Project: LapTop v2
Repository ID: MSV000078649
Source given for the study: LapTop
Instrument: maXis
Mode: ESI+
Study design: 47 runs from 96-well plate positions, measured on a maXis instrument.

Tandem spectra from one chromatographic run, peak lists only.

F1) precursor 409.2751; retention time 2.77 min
# Vs, > 50 %
124.0635, 125.0750, 209.1171, 225.1561, 239.1776, 274.1313, 278.2164, 391.2776, 407.3164, 407.3635
# S, 20–50 %
65.9912, 80.1021, 115.0730, 134.1039, 138.1221, 142.0961, 164.1374, 172.1606, 179.1259, 189.0968, 205.0519, 209.1499, 223.0455, 240.1319, 265.2003, 349.2859, 372.2786, 384.1317

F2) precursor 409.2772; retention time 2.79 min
# Vs, > 50 %
71.0572, 79.9737, 86.0441, 106.1233, 113.0420, 124.0633, 136.0865, 137.0836, 155.0987, 163.1554, 172.0755, 179.0869, 192.1242, 194.1083, 207.0649, 209.1148, 224.1651, 225.1475, 239.1039, 251.1659, 267.2084, 297.1895, 305.1995, 391.2394, 407.2547
# S, 20–50 %
156.1232, 188.1101, 250.1257

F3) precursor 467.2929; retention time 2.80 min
# Vs, > 50 %
181.0815, 251.1675
# S, 20–50 %
124.0596, 231.1366, 241.1777, 252.1646, 281.1859, 283.1989
# M, 5–20 %
82.0121, 97.0578, 106.9443, 140.0854, 143.8156, 153.0768, 167.0957, 182.0840, 213.1235, 226.2050, 234.1607, 268.1231, 279.1624, 283.1610, 283.2417, 285.1455, 295.1533, 331.4017, 341.6963, 414.9938

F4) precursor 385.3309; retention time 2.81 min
# Vs, > 50 %
215.1763
# S, 20–50 %
95.1009, 119.1067, 127.1089, 149.1238, 155.1075, 181.1270, 189.1565, 207.1700, 254.1965
# M, 5–20 %
121.9742, 123.1049, 125.0416, 136.0938, 137.1118, 147.0534, 159.1127, 181.1644, 182.1508, 189.0945, 216.1829, 226.1868, 268.2319, 272.2052, 291.1206, 341.2759, 368.2921, 383.2771

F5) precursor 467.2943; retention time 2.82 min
# Vs, > 50 %
181.0816
# S, 20–50 %
124.0629, 251.1659, 281.1810, 283.2018
# M, 5–20 %
103.0552, 106.0448, 121.0841, 138.0822, 153.0786, 165.0850, 166.0881, 174.0884, 182.1489, 185.0744, 202.1284, 205.1193, 219.0589, 227.1047, 229.1441, 255.1638, 258.0836, 259.1248, 284.2018, 291.2088, 297.2279, 323.2014, 365.7168

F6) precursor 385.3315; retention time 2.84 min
# Vs, > 50 %
215.1771
# S, 20–50 %
95.1034, 123.1027, 127.1085, 149.1237, 179.1751, 189.1628, 207.1789, 255.1809, 272.2090
# M, 5–20 %
61.9810, 119.1067, 123.1369, 126.0759, 133.1282, 143.1405, 147.1439, 149.0860, 155.0470, 155.1057, 170.1820, 190.1645, 216.1682, 254.1915, 272.2458, 331.0491, 382.7269, 383.2779

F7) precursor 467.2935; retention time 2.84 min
# Vs, > 50 %
283.2071
# S, 20–50 %
151.0615, 167.0953, 181.0821, 253.1876, 279.1774, 281.1475, 281.1881
# M, 5–20 %
101.0134, 133.1007, 154.1914, 156.9844, 165.0492, 169.0787, 176.0875, 179.1485, 192.9719, 223.1348, 226.2106, 226.2359, 234.1495, 248.1431, 251.1698, 255.1684, 285.1195, 301.2088, 323.1226, 456.8149

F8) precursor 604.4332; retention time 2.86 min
# Vs, > 50 %
136.1015, 169.1665, 197.1677, 227.1485, 233.1724, 326.2347, 489.3244
# S, 20–50 %
116.0917, 229.1664, 234.1747, 261.1726, 262.1857, 327.2442, 342.2426, 360.2635, 461.3304
# M, 5–20 %
227.1904, 228.1498, 245.1643, 249.1523, 275.1504, 323.2011, 326.2796, 332.2585, 425.2668, 441.3211, 442.3182, 462.3272

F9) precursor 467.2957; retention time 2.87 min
# Vs, > 50 %
281.1930, 283.2040
# S, 20–50 %
98.9967, 106.0852, 133.1086, 181.0836, 185.0783, 186.2109, 209.0857, 211.1367, 225.0941, 232.1153, 234.1313, 235.1442, 249.1641, 250.1012, 254.2253, 265.1524, 265.1940, 267.2061, 279.1756, 284.2059, 289.1486, 325.1524, 406.2569, 441.2348, 449.2510, 465.3167

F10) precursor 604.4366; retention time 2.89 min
# Vs, > 50 %
136.1029, 169.1698, 197.1708, 227.1532, 233.1785, 261.1769, 489.3386
# S, 20–50 %
58.9869, 110.1123, 116.0941, 151.9980, 161.0962, 167.1043, 197.1948, 228.1585, 249.1628, 257.1450, 262.1769, 267.2172, 275.1413, 323.2215, 325.2306, 341.2247, 343.2592, 363.2287, 404.2972, 441.3329, 462.3354

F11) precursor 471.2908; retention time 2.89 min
# Vs, > 50 %
215.1806, 265.1973, 283.2129, 284.2170
# S, 20–50 %
173.1252, 190.1007, 249.1730, 281.2034, 283.1721, 345.2231, 396.3714, 471.2844
# M, 5–20 %
59.0205, 95.0758, 107.0743, 125.0817, 154.0891, 165.0450, 185.0703, 234.1308, 246.1268, 251.1763, 267.2180, 280.1768, 312.7558, 390.9659, 441.2618, 468.2923

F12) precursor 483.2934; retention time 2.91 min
# Vs, > 50 %
481.3564
# S, 20–50 %
178.1248, 215.1830, 281.1828, 295.2020
# M, 5–20 %
69.0173, 125.0312, 128.1141, 151.0694, 153.1070, 161.0260, 173.1047, 176.1451, 181.1017, 193.1788, 205.0956, 221.0848, 225.1521, 227.1160, 241.1171, 253.1517, 265.0979, 265.1419, 295.1765, 314.1495, 335.1581, 399.3849, 430.7743

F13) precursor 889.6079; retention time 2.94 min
# Vs, > 50 %
265.2153
# S, 20–50 %
175.1204, 217.1799, 247.1994, 605.3896
# M, 5–20 %
46.0243, 123.1094, 145.1436, 147.1191, 160.9782, 165.1070, 177.1820, 187.1664, 199.1691, 207.8580, 243.1632, 249.1769, 256.1234, 266.2175, 267.2167, 286.2610, 458.3457, 467.3130, 484.3260, 499.3331, 549.2961, 562.4011, 587.3687

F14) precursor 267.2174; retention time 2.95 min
# Vs, > 50 %
115.0837, 128.0953
# S, 20–50 %
91.0756, 102.0722, 116.0904, 129.1021, 132.1212, 141.1057, 143.0856, 144.0952, 145.0993, 152.0989, 157.1070, 159.1186, 160.0884, 171.0891, 172.1363, 175.1205, 204.1315
# M, 5–20 %
117.0972, 130.0999, 155.1122, 156.0968, 167.1052, 172.0903, 189.1062, 189.1327, 249.1789

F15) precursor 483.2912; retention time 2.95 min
# Vs, > 50 %
481.3850
# M, 5–20 %
60.9331, 67.9075, 91.9972, 105.0947, 108.1460, 122.0656, 137.0921, 151.0764, 153.1082, 157.8792, 163.1245, 165.1133, 183.1293, 187.1230, 205.1309, 215.1973, 226.1508, 239.1287, 239.1533, 253.1991, 255.9756, 265.1541, 265.2047, 270.1469, 281.2089, 297.1863, 309.2428

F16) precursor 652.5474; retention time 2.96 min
# Vs, > 50 %
244.1908
# S, 20–50 %
147.1124
# M, 5–20 %
148.1142, 169.1761, 177.1179, 185.2130, 197.1803, 198.1804, 209.1538, 211.1980, 213.2119, 214.2109, 215.1955, 219.1557, 226.1765, 227.1571, 230.1726, 245.1915, 249.1794, 307.1897, 309.2135, 309.7746, 310.2950, 311.2261, 351.2702, 369.3239, 385.3193, 440.3647

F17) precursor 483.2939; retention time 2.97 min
# Vs, > 50 %
481.3558
# S, 20–50 %
137.0867
# M, 5–20 %
95.1230, 103.0787, 119.0726, 122.0626, 161.0916, 175.0716, 181.0868, 194.1092, 207.1454, 210.1152, 215.1777, 222.1089, 225.1554, 236.1252, 242.1462, 251.1169, 253.1315, 265.1370, 266.1471, 267.2084, 281.1852, 282.1440, 283.2067, 285.1693, 297.1642, 315.1861

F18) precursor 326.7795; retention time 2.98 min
# Vs, > 50 %
169.1654, 185.2003, 244.1769
# S, 20–50 %
147.1038, 175.0731, 213.2001, 227.1462, 245.1785
# M, 5–20 %
107.0679, 109.0906, 123.0738, 130.0749, 147.0728, 157.0946, 173.0911, 185.1434, 197.1665, 211.1865, 213.1267, 215.1176, 226.1639, 228.1469, 231.1100, 233.1625, 279.1184, 310.2693, 324.2031, 325.2307

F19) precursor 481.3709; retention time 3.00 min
# Vs, > 50 %
137.0943
# S, 20–50 %
165.1118, 265.1547
# M, 5–20 %
94.0636, 122.0673, 138.0970, 153.1091, 155.1213, 159.1134, 161.1015, 166.1192, 167.1209, 174.1128, 194.1227, 197.1480, 210.1201, 211.1290, 222.1229, 225.1468, 237.1478, 237.1789, 239.1838, 266.1620, 267.2286, 283.2271, 285.1889, 297.1859, 309.1760

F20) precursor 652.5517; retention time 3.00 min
# Vs, > 50 %
244.1914
# S, 20–50 %
147.1130, 169.1747, 185.2129, 197.1803, 213.2142, 310.2876
# M, 5–20 %
130.0821, 148.1119, 181.0988, 227.1376, 227.1651, 229.2069, 230.2148, 245.1940, 253.1640, 280.1910, 324.2216, 357.2175, 366.2523, 367.2590, 369.3162, 381.2805, 381.3852, 383.3131, 409.3872, 440.3661, 441.3668

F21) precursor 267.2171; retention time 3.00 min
# Vs, > 50 %
115.0841, 116.0924, 128.0934, 129.1036, 141.1051, 157.1061
# S, 20–50 %
119.0784, 126.0793, 127.0876, 130.1093, 131.1204, 139.0967, 144.0943, 145.0969, 146.1103, 153.1081, 155.0873, 156.0967, 159.1228, 160.0897, 161.0984, 170.1157, 171.0834, 172.0959, 187.1229, 191.1198, 204.1286, 249.1741

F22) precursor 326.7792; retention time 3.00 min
# Vs, > 50 %
185.2136, 244.1911
# S, 20–50 %
121.0986, 147.1135, 169.1764, 175.0850, 181.0970, 197.1781, 213.2128, 227.1623, 296.2741, 325.2427
# M, 5–20 %
46.0275, 107.0758, 123.0784, 130.0849, 131.1000, 145.0738, 147.0800, 151.1140, 153.1277, 175.1199, 211.1952, 226.1546, 245.1961, 251.7169, 309.1552, 310.2956

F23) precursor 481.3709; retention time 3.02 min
# Vs, > 50 %
122.0667, 137.0931, 265.1538
# S, 20–50 %
121.1086, 124.0719, 151.0789, 162.1094, 165.1109, 166.1235, 194.1196, 223.1310, 225.1484, 237.1488, 240.1836, 251.1358, 267.2232, 271.1685, 273.1842, 285.1778, 297.1880, 315.2098
# M, 5–20 %
154.1131, 167.1141, 205.1166, 251.1896, 267.1685, 279.1941, 281.1663

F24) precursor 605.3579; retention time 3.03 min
# Vs, > 50 %
255.1288, 267.2216, 271.1271, 281.1230, 291.2592, 304.2115, 321.1991, 323.2261, 325.2437, 355.2142, 365.2287, 445.2904, 590.3494, 603.3500
# S, 20–50 %
116.1051, 175.1193, 181.0879, 181.1052, 211.1346, 249.1723, 305.1598, 306.1744, 309.2237, 315.7378, 355.3033, 365.2848, 397.8549, 522.8113

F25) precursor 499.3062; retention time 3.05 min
# Vs, > 50 %
137.0834, 267.2001
# S, 20–50 %
122.0581, 123.0650, 151.0655, 153.0856, 181.0746, 197.0892, 200.1568, 207.1374, 211.1140, 257.1811, 265.1862, 268.2056, 269.2798, 271.1504, 283.2005, 323.2039
# M, 5–20 %
164.1153, 169.0922, 175.0835, 185.0661, 199.1817, 208.1348, 226.2212, 253.1174, 266.1862, 267.0832

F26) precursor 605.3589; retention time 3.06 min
# Vs, > 50 %
95.0684, 100.0710, 123.0696, 161.0953, 181.0797, 184.1043, 189.0833, 265.1858, 267.2057, 278.8378, 309.1906, 321.1732, 321.2257, 323.2004, 325.2150, 337.7178, 349.2196, 365.2009, 379.1778, 397.1931, 398.1999, 411.1752, 439.1371, 441.7789, 442.2388, 515.3887, 590.2993, 591.2880

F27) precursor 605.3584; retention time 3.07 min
# Vs, > 50 %
101.0377, 120.0988, 123.0668, 139.0346, 159.0297, 187.1052, 211.1114, 250.1584, 279.1920, 284.2039, 291.1766, 299.1129, 309.1894, 321.1889, 397.2007, 590.3131
# S, 20–50 %
110.0905, 135.0839, 137.0864, 153.1393, 217.1502, 222.1456, 249.0470, 266.1331, 293.1301, 324.2293, 484.2440, 485.2816

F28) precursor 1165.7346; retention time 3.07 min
# Vs, > 50 %
249.1597
# M, 5–20 %
250.1619, 267.1727
# W, ≤ 5 %
233.1603, 251.1702, 268.1759

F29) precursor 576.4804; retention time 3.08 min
# Vs, > 50 %
167.1012
# S, 20–50 %
110.0896, 173.0925, 181.0837, 223.1965, 417.2352
# M, 5–20 %
107.0674, 116.0897, 122.0935, 159.1158, 168.1040, 178.1678, 179.1705, 183.1814, 211.0506, 211.1866, 212.1832, 224.1991, 233.1251, 235.0939, 235.1431, 249.1572, 251.1965, 279.1895, 337.1825, 387.2148, 418.2289, 462.3707

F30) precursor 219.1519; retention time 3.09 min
# Vs, > 50 %
103.0711, 115.0744, 128.0853, 131.0717, 157.0908, 158.0997, 173.0874, 174.0964, 189.1285
# S, 20–50 %
116.0804, 117.0896, 127.0761, 129.0915, 141.0948, 144.0814, 145.0897, 159.0711, 169.0941, 171.1114, 175.1040, 186.1001, 201.1267
# M, 5–20 %
126.0647, 130.0986, 131.1089, 140.0956, 155.0883, 159.1054

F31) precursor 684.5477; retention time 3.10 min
# Vs, > 50 %
215.1760, 230.1538, 243.1766, 356.2825
# S, 20–50 %
181.0790, 244.1753
# M, 5–20 %
116.0910, 133.0859, 143.1167, 167.1128, 198.1671, 213.1218, 216.1839, 231.1555, 249.1574, 250.1638, 309.1924, 325.2255, 329.2369, 339.2430, 354.2597, 357.2812, 369.2880, 437.2866, 455.3571, 519.2685, 681.3106, 682.3347

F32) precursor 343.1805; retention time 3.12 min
# Vs, > 50 %
181.0774
# S, 20–50 %
110.0517, 140.0688
# M, 5–20 %
50.0463, 95.9332, 97.0419, 105.0463, 108.1223, 115.0717, 125.0422, 125.0732, 137.0903, 163.1019, 168.0808, 173.0892, 175.1148, 177.1327, 187.1758, 198.1128, 207.1122, 211.1060, 215.1253, 248.1228, 254.1607, 263.1375, 315.6672, 323.2018, 341.2445

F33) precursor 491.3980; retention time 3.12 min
# Vs, > 50 %
136.0970, 229.1893
# S, 20–50 %
119.0675, 251.1652, 267.1926
# M, 5–20 %
64.9107, 107.0641, 119.0334, 120.1001, 137.0982, 151.0625, 155.1455, 181.0745, 183.1575, 199.1027, 212.1114, 226.1341, 230.1941, 231.1370, 241.1230, 247.1384, 249.1460, 251.1368, 265.1395, 277.1569, 278.1730, 304.1434, 489.8530

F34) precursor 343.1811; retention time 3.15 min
# Vs, > 50 %
181.0796
# M, 5–20 %
97.0905, 105.0520, 108.0433, 110.0530, 123.0661, 133.0352, 136.8559, 140.0728, 145.1313, 147.8946, 151.0992, 153.0854, 162.1447, 165.1015, 167.0713, 171.0921, 179.1494, 182.0864, 193.1220, 194.1060, 210.1050, 263.1497, 286.1210, 309.1821, 323.2386, 325.1505, 341.2568

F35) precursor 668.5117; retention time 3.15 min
# Vs, > 50 %
212.1411, 229.1933
# S, 20–50 %
181.0799, 184.1379, 195.1105, 309.1940, 369.2906
# M, 5–20 %
167.1069, 183.1828, 195.1334, 201.1624, 213.1445, 230.1974, 263.1865, 267.1822, 280.2155, 310.2011, 339.2002, 344.2588, 351.2668, 353.2508, 367.2778, 381.2533, 383.2711, 409.2867, 413.2891, 440.3232, 442.3368

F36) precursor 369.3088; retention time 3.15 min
# Vs, > 50 %
367.2681
# S, 20–50 %
107.1042, 218.1704, 236.1767, 349.2471, 351.2694, 367.2356
# M, 5–20 %
107.0706, 111.0578, 119.1098, 123.0616, 133.0604, 138.0522, 148.0865, 153.0490, 159.1078, 161.0830, 178.0572, 181.0853, 182.1510, 189.1986, 193.0059, 199.1597, 239.1488, 243.1430, 249.8729, 253.1686, 290.7682

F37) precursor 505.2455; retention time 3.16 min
# Vs, > 50 %
181.0856, 223.1378, 249.1564, 265.1527, 265.1916, 267.2019
# S, 20–50 %
103.0689, 110.8605, 131.1079, 137.0879, 140.1320, 169.1043, 176.0515, 177.1943, 183.1777, 192.1147, 199.0959, 214.0903, 216.1173, 247.1493, 258.1549, 284.2380, 297.1071, 308.1573, 319.1752, 341.1272, 447.2454, 476.2003

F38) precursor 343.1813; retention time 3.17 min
# Vs, > 50 %
181.0836
# S, 20–50 %
140.0727, 153.0809
# M, 5–20 %
88.9609, 95.0797, 97.0494, 108.0409, 110.0564, 111.0730, 116.1482, 120.0707, 123.0313, 125.0446, 134.0967, 137.0488, 138.0589, 141.0421, 141.0883, 142.0516, 155.1246, 163.1030, 165.1024, 182.0882, 265.1478, 341.2530
# W, ≤ 5 %
123.0627, 137.0279, 151.0687

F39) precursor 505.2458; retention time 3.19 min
# Vs, > 50 %
267.2013
# S, 20–50 %
137.1246, 181.0781, 249.1952, 263.1688, 265.1475, 265.1824
# M, 5–20 %
68.0325, 107.0986, 126.9090, 136.0943, 139.1255, 172.1538, 206.1789, 225.1460, 233.1189, 249.1574, 261.1449, 273.0885, 273.7790, 277.1483, 284.7516, 293.2127, 306.1787, 311.1761, 365.1349, 382.2188, 385.2962

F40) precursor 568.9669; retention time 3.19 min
# Vs, > 50 %
230.1519, 267.2035, 307.2029, 323.1991
# S, 20–50 %
226.1570, 231.1555, 283.1987
# M, 5–20 %
167.1022, 181.0806, 205.0823, 207.1365, 213.1200, 224.1283, 227.1572, 267.1465, 268.2177, 308.2037, 309.1884, 309.2117, 325.1530, 325.2537, 327.2210, 329.2310, 339.1631, 339.2575, 341.2513, 387.2039, 566.4622

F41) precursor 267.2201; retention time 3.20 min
# Vs, > 50 %
115.0723, 128.0826, 129.0905, 141.0933, 144.0805, 157.0889, 204.1112
# S, 20–50 %
116.0800, 117.0905, 131.0700, 140.0908, 142.0983, 153.0948, 159.1078, 161.0839, 161.1268, 169.0956, 171.0737, 171.1051, 172.0808, 173.0903, 187.1033, 189.1248, 203.1026, 205.1234, 249.1546, 249.1916, 265.1850

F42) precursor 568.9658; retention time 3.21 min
# Vs, > 50 %
230.1465, 267.1956, 323.1927
# S, 20–50 %
181.0744, 198.1496, 226.1515, 268.1974, 325.2436, 339.2504, 468.3115
# M, 5–20 %
167.0939, 168.1056, 181.1096, 213.1176, 225.1106, 231.1491, 249.1484, 284.1585, 307.1937, 324.1952, 325.2046, 326.2412, 337.1592, 341.2436, 343.1591, 387.1951, 469.3170, 567.3629

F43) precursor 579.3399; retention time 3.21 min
# Vs, > 50 %
167.0944
# S, 20–50 %
168.0984, 173.0841, 181.0748, 267.1960, 387.1977
# M, 5–20 %
107.0647, 115.0690, 117.0857, 161.0784, 200.1672, 205.1163, 233.1159, 234.1089, 235.1266, 249.1486, 270.2559, 275.1535, 282.1742, 321.1725, 323.1977, 335.2050, 335.2380, 337.2128, 339.2294, 416.0836, 417.2155, 577.3009

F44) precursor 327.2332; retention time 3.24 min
# Vs, > 50 %
122.0588, 137.0856, 325.2583
# S, 20–50 %
103.0779, 117.0908, 128.0927, 129.0895, 131.0754, 140.0742, 153.0951, 163.1050, 163.1669, 175.1079, 177.1030, 181.0786, 185.1393, 187.1090, 207.1192, 211.1171
# M, 5–20 %
95.0333, 109.0856, 130.9761, 137.1082, 172.1313, 190.0610, 209.0839, 222.1160, 325.1933

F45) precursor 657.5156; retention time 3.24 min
# Vs, > 50 %
181.0820
# S, 20–50 %
137.0834, 151.0654, 181.1090, 183.1387, 230.1540, 231.1174
# M, 5–20 %
100.0726, 133.0901, 152.0720, 177.0844, 177.1278, 189.1054, 205.1280, 207.0750, 217.2089, 257.8064, 267.2040, 271.0670, 281.1915, 299.1393, 325.1579, 340.2861, 369.2928, 381.2599, 435.6796, 609.4814, 655.3821

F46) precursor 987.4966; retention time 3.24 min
# Vs, > 50 %
505.2250
# S, 20–50 %
167.1059, 343.2087, 409.2539, 475.2026, 506.2335, 533.2570
# M, 5–20 %
137.0849, 139.0698, 148.9456, 153.1615, 177.0844, 197.1162, 211.1729, 227.1530, 229.2080, 234.1687, 249.2009, 279.1957, 296.1888, 311.1616, 332.1948, 423.1975, 461.2648, 477.1994, 547.3081, 577.3151, 633.2844

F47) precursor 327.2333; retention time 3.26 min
# Vs, > 50 %
137.0853
# S, 20–50 %
94.0563, 103.0741, 107.0698, 122.0581, 129.0952, 131.0753, 145.0909, 163.1658, 219.1267, 325.2518
# M, 5–20 %
105.0880, 109.0870, 117.0900, 127.0773, 133.0886, 134.1286, 152.0903, 155.0970, 163.1047, 167.1122, 209.1304, 211.1125, 217.1559, 225.1313, 227.1768, 235.1186, 291.2468

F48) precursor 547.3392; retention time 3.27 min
# Vs, > 50 %
267.2084
# S, 20–50 %
151.0628, 181.0775, 307.2072
# M, 5–20 %
107.1019, 112.0948, 112.1475, 121.0867, 145.0765, 151.0778, 163.1358, 164.1458, 174.0777, 181.1704, 191.1485, 195.0555, 199.1763, 207.1056, 228.1878, 231.1069, 248.1283, 249.1160, 253.7702, 265.2541, 268.2109, 274.1581, 303.1759, 305.1920

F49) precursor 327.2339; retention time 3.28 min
# Vs, > 50 %
137.0860
# S, 20–50 %
103.0735, 122.0586, 145.0922, 157.0943, 163.1073
# M, 5–20 %
91.0704, 94.0592, 105.0899, 107.0698, 108.0771, 109.0800, 115.0772, 117.0922, 123.0574, 128.0860, 131.0743, 133.0909, 135.0631, 136.0780, 138.0881, 151.1062, 165.0979, 175.1073, 178.1100, 221.1374, 263.1602, 325.2635

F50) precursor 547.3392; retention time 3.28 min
# Vs, > 50 %
267.2079, 307.2066
# S, 20–50 %
135.1794, 137.0863, 146.1300, 181.0805, 185.1485, 201.1225, 209.1561, 221.1137, 223.1796, 236.1216, 249.0925, 284.1439, 307.1458, 308.2377, 544.3828
# M, 5–20 %
45.9019, 107.0973, 110.0563, 133.0997, 160.0781, 210.1250, 255.2089, 300.0876, 301.1706, 311.3142, 325.1486

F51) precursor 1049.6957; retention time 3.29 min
# Vs, > 50 %
137.0865, 163.1064, 327.2229
# S, 20–50 %
295.1899, 345.2352
# M, 5–20 %
121.0859, 133.0910, 138.0899, 151.1041, 164.1126, 181.0853, 203.1460, 263.1591, 296.1934, 328.2257
# W, ≤ 5 %
122.0582, 131.0763, 145.0911, 147.1072, 151.0667, 175.1093, 177.1266, 189.1278, 204.1488, 219.1422, 264.1641, 329.2269, 346.2537
